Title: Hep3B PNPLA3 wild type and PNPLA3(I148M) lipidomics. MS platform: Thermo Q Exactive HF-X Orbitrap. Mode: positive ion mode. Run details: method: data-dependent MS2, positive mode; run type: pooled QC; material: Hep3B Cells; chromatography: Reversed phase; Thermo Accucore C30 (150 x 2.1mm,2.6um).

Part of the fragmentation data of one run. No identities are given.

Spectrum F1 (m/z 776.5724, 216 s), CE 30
DOMINANT (above 25% of base peak):
89.060, 221.882, 244.197, 249.930, 316.914, 338.212, 465.103, 642.160, 667.660, 716.770

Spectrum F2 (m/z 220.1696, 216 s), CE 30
DOMINANT (above 25% of base peak):
220.169
INTERMEDIATE (5-25%):
68.084, 101.969, 105.881, 165.969, 202.123, 208.188

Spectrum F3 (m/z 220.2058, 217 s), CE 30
DOMINANT (above 25% of base peak):
215.258, 220.206

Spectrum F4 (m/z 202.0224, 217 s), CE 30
DOMINANT (above 25% of base peak):
167.106, 179.006, 202.022
INTERMEDIATE (5-25%):
100.071, 143.159, 170.117, 176.785

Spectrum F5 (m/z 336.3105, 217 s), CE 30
DOMINANT (above 25% of base peak):
58.905, 126.878, 151.096, 177.195, 214.167, 302.787, 308.053

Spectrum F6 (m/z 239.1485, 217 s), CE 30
DOMINANT (above 25% of base peak):
61.975, 64.013, 89.060, 95.108, 133.086, 149.022, 163.076, 214.171

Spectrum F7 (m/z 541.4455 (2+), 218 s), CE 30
DOMINANT (above 25% of base peak):
124.712, 133.086, 214.633, 247.651, 302.778, 302.796, 336.801, 1054.183, 1077.858
INTERMEDIATE (5-25%):
296.403

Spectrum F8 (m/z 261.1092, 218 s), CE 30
DOMINANT (above 25% of base peak):
74.097, 90.893, 139.932, 160.955, 249.303, 261.110

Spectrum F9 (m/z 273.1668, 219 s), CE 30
DOMINANT (above 25% of base peak):
273.166
INTERMEDIATE (5-25%):
90.074, 91.072

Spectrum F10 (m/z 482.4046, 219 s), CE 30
DOMINANT (above 25% of base peak):
89.060, 133.086, 302.784, 302.801
INTERMEDIATE (5-25%):
62.088, 74.085, 77.084, 94.959, 201.815, 234.127

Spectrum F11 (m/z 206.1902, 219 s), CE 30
DOMINANT (above 25% of base peak):
206.190
INTERMEDIATE (5-25%):
51.977, 79.984, 98.084, 135.083, 137.884, 183.037, 188.107

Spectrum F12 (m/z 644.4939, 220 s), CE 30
DOMINANT (above 25% of base peak):
63.901, 89.060, 133.086, 154.115, 263.077, 302.784, 302.799, 317.107, 476.560, 503.756

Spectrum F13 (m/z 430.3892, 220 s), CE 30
DOMINANT (above 25% of base peak):
302.790, 311.294
INTERMEDIATE (5-25%):
66.012, 68.030, 228.965, 274.167, 402.680

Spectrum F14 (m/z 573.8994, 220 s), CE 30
DOMINANT (above 25% of base peak):
70.007, 302.797, 426.798, 428.378

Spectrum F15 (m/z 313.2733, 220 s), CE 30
DOMINANT (above 25% of base peak):
142.159, 146.849, 172.170, 196.036, 236.843, 257.062, 307.150

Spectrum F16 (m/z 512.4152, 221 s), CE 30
DOMINANT (above 25% of base peak):
89.060, 133.086, 172.922, 210.880, 210.899, 259.321, 261.295, 263.856, 302.794, 318.312

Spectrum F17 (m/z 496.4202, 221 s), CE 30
DOMINANT (above 25% of base peak):
89.060, 104.107, 133.086, 179.872, 184.073, 214.925, 214.936

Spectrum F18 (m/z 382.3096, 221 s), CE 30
DOMINANT (above 25% of base peak):
302.792, 382.310
INTERMEDIATE (5-25%):
56.037, 76.873, 120.035, 162.924, 170.168, 302.092

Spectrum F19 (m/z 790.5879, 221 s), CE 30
DOMINANT (above 25% of base peak):
89.060, 133.086, 160.088, 257.046, 260.858, 273.235, 302.794, 410.839, 686.676, 702.947

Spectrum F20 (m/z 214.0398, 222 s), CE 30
DOMINANT (above 25% of base peak):
191.024
INTERMEDIATE (5-25%):
58.064, 81.039, 128.911, 174.157, 197.129, 214.039

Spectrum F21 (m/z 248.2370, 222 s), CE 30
DOMINANT (above 25% of base peak):
248.237
INTERMEDIATE (5-25%):
54.929, 130.051, 202.044

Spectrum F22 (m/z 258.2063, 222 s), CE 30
DOMINANT (above 25% of base peak):
50.980, 52.913, 62.074, 121.147, 139.009, 182.882, 247.059

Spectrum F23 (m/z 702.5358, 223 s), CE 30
DOMINANT (above 25% of base peak):
89.060, 133.086, 302.793
INTERMEDIATE (5-25%):
50.907, 56.913, 129.072, 371.302, 414.795, 476.795, 479.885

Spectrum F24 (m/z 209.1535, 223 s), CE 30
DOMINANT (above 25% of base peak):
84.080, 84.960, 176.150, 209.153

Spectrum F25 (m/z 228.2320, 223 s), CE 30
DOMINANT (above 25% of base peak):
228.232
INTERMEDIATE (5-25%):
67.998, 92.919, 143.063, 149.060, 163.964, 191.968, 205.039

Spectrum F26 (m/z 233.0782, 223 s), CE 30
DOMINANT (above 25% of base peak):
62.075, 127.903, 221.231

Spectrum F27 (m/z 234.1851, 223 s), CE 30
DOMINANT (above 25% of base peak):
234.185
INTERMEDIATE (5-25%):
59.016, 148.878, 158.204, 171.138, 188.092

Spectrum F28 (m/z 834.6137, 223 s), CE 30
DOMINANT (above 25% of base peak):
89.060, 133.086, 240.879, 246.787, 271.782, 302.785, 344.417, 416.325, 671.534, 700.405

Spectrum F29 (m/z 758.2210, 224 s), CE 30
DOMINANT (above 25% of base peak):
55.970, 59.084, 65.030, 65.946, 66.881, 69.931, 302.798, 386.027, 462.886, 541.987

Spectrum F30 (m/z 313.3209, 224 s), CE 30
DOMINANT (above 25% of base peak):
130.051, 142.159, 172.169, 178.109, 199.977, 242.877, 274.858, 291.301, 313.320

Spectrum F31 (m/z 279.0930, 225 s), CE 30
DOMINANT (above 25% of base peak):
213.161, 279.093
INTERMEDIATE (5-25%):
54.042, 98.113, 276.278

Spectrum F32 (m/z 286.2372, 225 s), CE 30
DOMINANT (above 25% of base peak):
65.928, 92.012, 185.141, 218.802, 219.179

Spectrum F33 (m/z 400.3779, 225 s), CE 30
DOMINANT (above 25% of base peak):
311.293, 353.859
INTERMEDIATE (5-25%):
75.093, 98.082, 99.056, 239.266, 292.718

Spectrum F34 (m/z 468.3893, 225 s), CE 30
DOMINANT (above 25% of base peak):
89.060, 203.221, 214.859, 274.858, 302.797
INTERMEDIATE (5-25%):
57.088

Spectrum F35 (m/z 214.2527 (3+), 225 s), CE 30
DOMINANT (above 25% of base peak):
191.024, 214.253
INTERMEDIATE (5-25%):
145.084, 159.663, 162.164, 234.722, 263.063, 302.793, 518.051, 600.474

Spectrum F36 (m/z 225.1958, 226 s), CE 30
DOMINANT (above 25% of base peak):
214.629, 225.195
INTERMEDIATE (5-25%):
58.514, 59.694, 60.589, 64.767, 70.743, 117.488, 159.684, 177.339

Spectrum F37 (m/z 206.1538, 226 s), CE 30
DOMINANT (above 25% of base peak):
206.154
INTERMEDIATE (5-25%):
87.909, 105.950, 109.868, 183.038

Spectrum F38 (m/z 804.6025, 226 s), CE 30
DOMINANT (above 25% of base peak):
83.095, 89.060, 93.040, 201.176, 214.834, 303.233, 386.857, 515.521, 608.562, 753.239

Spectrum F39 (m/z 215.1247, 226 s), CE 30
DOMINANT (above 25% of base peak):
215.125
INTERMEDIATE (5-25%):
55.974, 58.978, 120.959, 130.916, 139.133, 140.109, 156.894, 162.201, 171.895

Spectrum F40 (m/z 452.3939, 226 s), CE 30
DOMINANT (above 25% of base peak):
89.060, 108.109, 148.922, 286.132, 302.799
INTERMEDIATE (5-25%):
94.127, 183.164

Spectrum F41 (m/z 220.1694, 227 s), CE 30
DOMINANT (above 25% of base peak):
220.169
INTERMEDIATE (5-25%):
108.965

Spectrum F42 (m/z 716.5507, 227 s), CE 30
DOMINANT (above 25% of base peak):
89.060, 133.086, 213.993
INTERMEDIATE (5-25%):
68.978, 93.074, 144.146, 158.815, 186.780

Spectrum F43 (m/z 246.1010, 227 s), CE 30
DOMINANT (above 25% of base peak):
50.025, 53.062, 82.083, 99.977, 128.912

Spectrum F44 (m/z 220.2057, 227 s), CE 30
DOMINANT (above 25% of base peak):
220.205
INTERMEDIATE (5-25%):
58.087, 61.984, 85.082, 94.083, 134.917, 141.966, 148.820

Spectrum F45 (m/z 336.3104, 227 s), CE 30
DOMINANT (above 25% of base peak):
61.039, 89.060, 91.023, 94.978, 106.918, 302.788

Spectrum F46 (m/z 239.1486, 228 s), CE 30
DOMINANT (above 25% of base peak):
89.060, 211.063
INTERMEDIATE (5-25%):
54.901, 55.974, 68.926, 133.101, 211.073, 233.974

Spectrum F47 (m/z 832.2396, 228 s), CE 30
DOMINANT (above 25% of base peak):
63.054, 78.993, 113.855, 233.064, 256.729, 317.215, 660.997

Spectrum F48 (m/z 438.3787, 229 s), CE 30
DOMINANT (above 25% of base peak):
89.060, 133.086, 157.868, 167.207, 170.044, 302.796, 346.139, 363.693

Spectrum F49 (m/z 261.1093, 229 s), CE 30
DOMINANT (above 25% of base peak):
210.759, 210.770, 261.110
INTERMEDIATE (5-25%):
50.055, 74.097, 87.038, 89.968, 241.028

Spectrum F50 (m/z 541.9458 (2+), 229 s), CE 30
DOMINANT (above 25% of base peak):
89.060, 213.415, 327.582
INTERMEDIATE (5-25%):
106.312, 175.671, 197.050, 400.493, 556.090, 590.935, 748.116

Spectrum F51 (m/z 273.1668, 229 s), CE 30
DOMINANT (above 25% of base peak):
273.167
INTERMEDIATE (5-25%):
52.075, 206.829, 264.087

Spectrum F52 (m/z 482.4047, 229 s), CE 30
DOMINANT (above 25% of base peak):
80.962, 89.060, 97.953, 133.086, 202.175, 302.785, 335.804, 341.304, 424.798, 427.130

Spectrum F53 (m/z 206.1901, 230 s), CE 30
DOMINANT (above 25% of base peak):
206.190
INTERMEDIATE (5-25%):
70.885, 146.968, 169.168, 188.107

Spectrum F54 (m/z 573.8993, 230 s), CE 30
DOMINANT (above 25% of base peak):
62.085, 63.944, 122.110, 183.932, 246.826, 302.799, 390.777, 393.316, 426.794, 456.348

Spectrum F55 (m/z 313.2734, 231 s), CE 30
DOMINANT (above 25% of base peak):
132.984, 142.159, 199.003, 199.916, 301.862, 302.788, 313.274

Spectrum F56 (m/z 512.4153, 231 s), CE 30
DOMINANT (above 25% of base peak):
89.060, 133.086, 210.890, 211.175, 211.186, 302.790
INTERMEDIATE (5-25%):
210.871, 210.951, 211.198, 292.315

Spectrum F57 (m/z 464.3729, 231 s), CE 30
DOMINANT (above 25% of base peak):
213.998, 398.343
INTERMEDIATE (5-25%):
55.962, 56.967, 61.996, 64.894, 97.883, 118.993, 151.956, 261.183

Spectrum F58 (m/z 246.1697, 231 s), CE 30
DOMINANT (above 25% of base peak):
213.243
INTERMEDIATE (5-25%):
95.929, 116.945, 192.011

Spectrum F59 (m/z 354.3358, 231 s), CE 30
DOMINANT (above 25% of base peak):
50.062, 215.258, 215.270, 231.913

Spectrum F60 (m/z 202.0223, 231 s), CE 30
DOMINANT (above 25% of base peak):
167.106, 179.006, 202.022
INTERMEDIATE (5-25%):
56.043, 68.073, 85.991, 149.096, 150.133, 179.803, 185.081
